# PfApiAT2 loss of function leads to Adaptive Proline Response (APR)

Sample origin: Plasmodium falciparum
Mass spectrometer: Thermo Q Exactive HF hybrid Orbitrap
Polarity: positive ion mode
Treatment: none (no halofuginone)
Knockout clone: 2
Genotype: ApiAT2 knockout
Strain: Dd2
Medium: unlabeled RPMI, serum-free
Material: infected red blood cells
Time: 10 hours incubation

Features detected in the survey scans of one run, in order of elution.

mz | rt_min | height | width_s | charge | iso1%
757.399 | 14.42 | 2.4e5 | 5 | - | -
796.999 | 14.43 | 2.7e5 | 3 | - | -
141.958 | 14.45 | 1.0e6 | 5 | - | -
118.086 | 14.48 | 9.5e5 | 3 | - | -
187.218 | 14.48 | 2.6e5 | 2 | - | -
186.213 | 14.52 | 6.0e5 | 6 | - | -
118.086 | 14.52 | 1.0e6 | 3 | - | -
187.218 | 14.52 | 3.1e5 | 2 | - | -
186.214 | 14.53 | 5.4e5 | 6 | - | -
102.128 | 14.54 | 8.8e5 | 13 | - | -
75.100 | 14.54 | 5.5e5 | 15 | - | -
141.958 | 14.55 | 1.1e6 | 7 | - | -
216.096 | 14.57 | 3.3e5 | 39 | - | -
129.139 | 14.58 | 2.2e6 | 28 | - | -
118.086 | 14.58 | 1.0e6 | 3 | - | -
186.213 | 14.58 | 6.0e5 | 7 | - | -
186.214 | 14.58 | 5.6e5 | 3 | - | -
124.087 | 14.58 | 3.1e5 | 14 | - | -
187.218 | 14.59 | 2.6e5 | 2 | - | -
797.052 | 14.61 | 2.9e5 | 2 | - | -
118.086 | 14.63 | 1.0e6 | 3 | - | -
72.081 | 14.63 | 6.7e5 | 17 | - | -
141.958 | 14.64 | 1.0e6 | 3 | - | -
125.986 | 14.64 | 8.8e5 | 9 | 1 | 5
187.218 | 14.64 | 2.5e5 | 6 | - | -
186.213 | 14.64 | 5.1e5 | 5 | - | -
102.128 | 14.67 | 9.1e5 | 2 | - | -
118.065 | 14.68 | 6.7e5 | 6 | - | -
124.087 | 14.68 | 2.6e5 | 2 | - | -
215.089 | 14.69 | 3.3e5 | 5 | - | -
118.086 | 14.72 | 1.0e6 | 7 | - | -
186.214 | 14.72 | 5.4e5 | 7 | - | -
124.087 | 14.72 | 3.0e5 | 4 | 1 | 10
102.128 | 14.75 | 7.7e5 | 2 | - | -
72.081 | 14.76 | 7.0e5 | 4 | 1 | 8
187.218 | 14.76 | 2.6e5 | 1 | - | -
141.958 | 14.77 | 1.1e6 | 5 | - | -
102.128 | 14.77 | 9.2e5 | 3 | - | -
118.086 | 14.78 | 1.1e6 | 3 | - | -
75.100 | 14.81 | 5.8e5 | 21 | - | -
72.081 | 14.84 | 6.4e5 | 6 | - | -
187.218 | 14.84 | 2.6e5 | 3 | - | -
215.089 | 14.85 | 3.1e5 | 2 | - | -
186.213 | 14.85 | 5.7e5 | 9 | - | -
118.086 | 14.85 | 1.2e6 | 3 | - | -
187.218 | 14.86 | 2.8e5 | 2 | - | -
125.986 | 14.88 | 9.6e5 | 9 | - | -
124.087 | 14.90 | 3.2e5 | 12 | - | -
129.139 | 14.90 | 2.3e6 | 23 | - | -
102.128 | 14.90 | 9.1e5 | 9 | - | -
118.065 | 14.90 | 7.1e5 | 25 | - | -
144.982 | 14.90 | 5.4e5 | 36 | - | -
187.218 | 14.90 | 2.7e5 | 1 | - | -
141.958 | 14.95 | 1.2e6 | 9 | 1 | 5
118.086 | 14.95 | 1.1e6 | 5 | - | -
186.213 | 14.95 | 6.0e5 | 15 | - | -
186.214 | 14.95 | 5.5e5 | 11 | - | -
164.136 | 14.95 | 2.4e5 | 232 | - | -
125.986 | 14.97 | 9.7e5 | 15 | - | -
102.128 | 14.97 | 9.1e5 | 4 | - | -
131.162 | 14.97 | 7.6e5 | 29 | - | -
215.089 | 14.97 | 3.2e5 | 2 | - | -
124.087 | 14.97 | 3.1e5 | 2 | - | -
89.060 | 14.97 | 2.4e5 | 25 | - | -
187.218 | 14.98 | 2.8e5 | 5 | - | -
216.096 | 14.98 | 2.5e5 | 10 | - | -
141.958 | 14.99 | 1.3e6 | 2 | - | -
124.087 | 15.00 | 2.9e5 | 7 | - | -
187.218 | 15.01 | 2.7e5 | 2 | - | -
216.095 | 15.01 | 2.4e5 | 2 | - | -
187.218 | 15.02 | 2.9e5 | 3 | - | -
72.081 | 15.04 | 7.3e5 | 7 | - | -
118.086 | 15.05 | 1.0e6 | 3 | - | -
102.128 | 15.05 | 8.8e5 | 4 | - | -
215.089 | 15.06 | 3.1e5 | 2 | - | -
186.213 | 15.07 | 5.5e5 | 7 | - | -
72.081 | 15.07 | 6.3e5 | 3 | - | -
75.100 | 15.07 | 5.7e5 | 10 | - | -
141.958 | 15.08 | 1.2e6 | 4 | - | -
118.086 | 15.09 | 1.1e6 | 5 | - | -
141.958 | 15.12 | 1.2e6 | 3 | - | -
186.213 | 15.12 | 6.3e5 | 12 | - | -
187.218 | 15.12 | 2.8e5 | 3 | - | -
118.065 | 15.13 | 6.9e5 | 7 | - | -
72.081 | 15.13 | 6.2e5 | 6 | - | -
102.128 | 15.14 | 8.9e5 | 5 | - | -
141.958 | 15.16 | 1.2e6 | 3 | - | -
186.214 | 15.18 | 6.2e5 | 7 | - | -
187.218 | 15.18 | 2.6e5 | 5 | 1 | 22
216.095 | 15.19 | 3.0e5 | 15 | - | -
118.086 | 15.20 | 1.1e6 | 6 | - | -
141.000 | 15.20 | 2.4e6 | 496 | - | -
124.087 | 15.21 | 3.3e5 | 6 | - | -
125.986 | 15.21 | 8.7e5 | 6 | - | -
187.218 | 15.22 | 2.7e5 | 2 | - | -
75.100 | 15.23 | 5.8e5 | 9 | - | -
215.089 | 15.23 | 3.1e5 | 3 | - | -
141.958 | 15.25 | 1.3e6 | 5 | - | -
102.128 | 15.26 | 9.0e5 | 5 | - | -
84.960 | 15.26 | 4.2e5 | 44 | - | -
